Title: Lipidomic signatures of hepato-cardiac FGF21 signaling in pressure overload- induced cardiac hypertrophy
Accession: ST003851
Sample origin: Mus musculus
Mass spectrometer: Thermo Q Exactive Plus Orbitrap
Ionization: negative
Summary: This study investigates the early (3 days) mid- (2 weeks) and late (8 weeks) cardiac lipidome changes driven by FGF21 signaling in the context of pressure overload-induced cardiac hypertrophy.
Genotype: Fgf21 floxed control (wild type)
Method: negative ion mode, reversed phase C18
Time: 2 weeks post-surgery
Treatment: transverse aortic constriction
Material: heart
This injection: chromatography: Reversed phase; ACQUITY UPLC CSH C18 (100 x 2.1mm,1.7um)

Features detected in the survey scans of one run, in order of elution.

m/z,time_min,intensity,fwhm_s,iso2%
391.0022,0.96,6.7e4,32,-
212.9970,0.96,6.5e4,12,-
1043.6118,0.98,1.2e5,5,-
673.2074,0.98,1.0e5,8,-
216.9923,0.98,9.2e4,16,-
638.2591,0.98,9.1e4,6,-
241.1806,0.98,6.8e4,6,-
672.2102,0.98,6.5e4,6,-
556.3261,1.00,2.5e5,6,-
702.3112,1.00,9.3e4,6,-
528.3100,1.00,7.2e4,7,-
505.0121,1.00,6.9e4,14,-
460.3286,1.01,9.1e4,5,-
212.9973,1.01,9.0e4,14,-
183.0064,1.01,8.1e4,7,-
543.0465,1.01,7.7e4,11,-
177.9020,1.01,7.3e4,24,-
1107.6640,1.01,6.9e4,5,-
619.0214,1.01,6.6e4,12,-
174.9976,1.01,6.6e4,14,-
650.2830,1.02,1.6e5,8,-
636.2309,1.02,9.1e4,7,-
301.0119,1.02,8.3e4,15,-
230.9881,1.02,8.2e4,6,-
403.0217,1.02,6.9e4,15,-
614.3470,1.03,3.8e5,10,-
422.3282,1.03,3.3e5,7,-
712.2622,1.03,2.1e5,8,-
319.2283,1.03,1.1e5,6,-
488.3046,1.03,8.6e4,8,-
240.9903,1.03,7.5e4,38,-
248.9991,1.03,7.4e4,15,-
183.8550,1.03,6.7e4,32,-
1083.6641,1.04,3.5e5,6,22
678.3103,1.04,3.3e5,9,-
713.2600,1.04,3.1e5,8,-
332.8272,1.04,1.7e5,20,-
297.2437,1.04,1.2e5,8,-
554.3024,1.04,1.2e5,8,-
528.2736,1.04,1.2e5,6,-
256.9552,1.04,9.4e4,28,-
509.2886,1.04,9.1e4,7,-
255.0261,1.04,8.5e4,10,-
365.0049,1.04,7.3e4,17,-
331.8292,1.04,6.9e4,10,-
362.2380,1.04,6.7e4,5,-
451.0395,1.04,6.7e4,10,-
769.1082,1.04,6.4e4,12,-
303.2334,1.05,7.8e4,5,-
816.1845,1.05,7.2e4,6,-
504.3001,1.06,1.3e5,8,-
314.8609,1.06,1.1e5,10,-
423.3316,1.06,1.1e5,7,-
632.3189,1.06,8.5e4,9,-
486.3439,1.06,7.9e4,6,-
694.2895,1.06,7.4e4,8,-
468.3333,1.07,2.1e5,7,-
485.3276,1.07,1.6e5,6,-
245.0041,1.07,8.3e4,12,-
527.2978,1.07,6.8e4,11,-
279.2331,1.09,2.4e5,6,-
514.3201,1.09,1.1e5,8,-
359.8462,1.09,1.1e5,19,-
358.8483,1.10,6.9e4,17,-
250.1448,1.11,1.5e5,6,-
401.8812,1.12,1.9e5,7,-
349.8173,1.12,6.7e4,9,-
526.2944,1.14,2.3e5,11,-
552.3315,1.15,2.1e5,7,-
249.1495,1.15,1.1e5,6,-
322.7981,1.15,6.5e4,22,-
256.9064,1.16,1.9e5,7,-
277.8749,1.16,7.7e4,6,-
502.2948,1.16,6.5e4,8,-
202.8563,1.17,3.1e5,7,-
219.8322,1.17,1.0e5,7,-
199.8637,1.17,7.3e4,7,-
212.9101,1.18,2.5e5,27,-
959.6115,1.23,1.6e5,4,-
529.0312,1.23,9.4e4,11,-
305.0232,1.23,7.5e4,17,-
208.9835,1.23,7.4e4,39,-
335.0142,1.23,7.1e4,25,-
204.9886,1.23,6.8e4,17,-
415.0023,1.23,6.8e4,14,-
152.9956,1.24,1.6e5,10,-
341.0043,1.24,1.3e5,10,-
1184.5938,1.24,9.0e4,5,-
539.9220,1.24,8.7e4,6,-
435.0276,1.24,8.5e4,9,-
365.0248,1.24,8.5e4,6,-
519.0270,1.24,7.6e4,13,-
369.0364,1.24,7.3e4,15,-
224.9950,1.24,7.0e4,11,-
1183.5943,1.24,6.7e4,4,-
321.2204,1.25,1.9e5,11,-
792.1837,1.25,1.7e5,10,-
230.9880,1.25,1.3e5,5,-
429.0367,1.25,1.2e5,7,-
460.2840,1.25,1.1e5,5,-
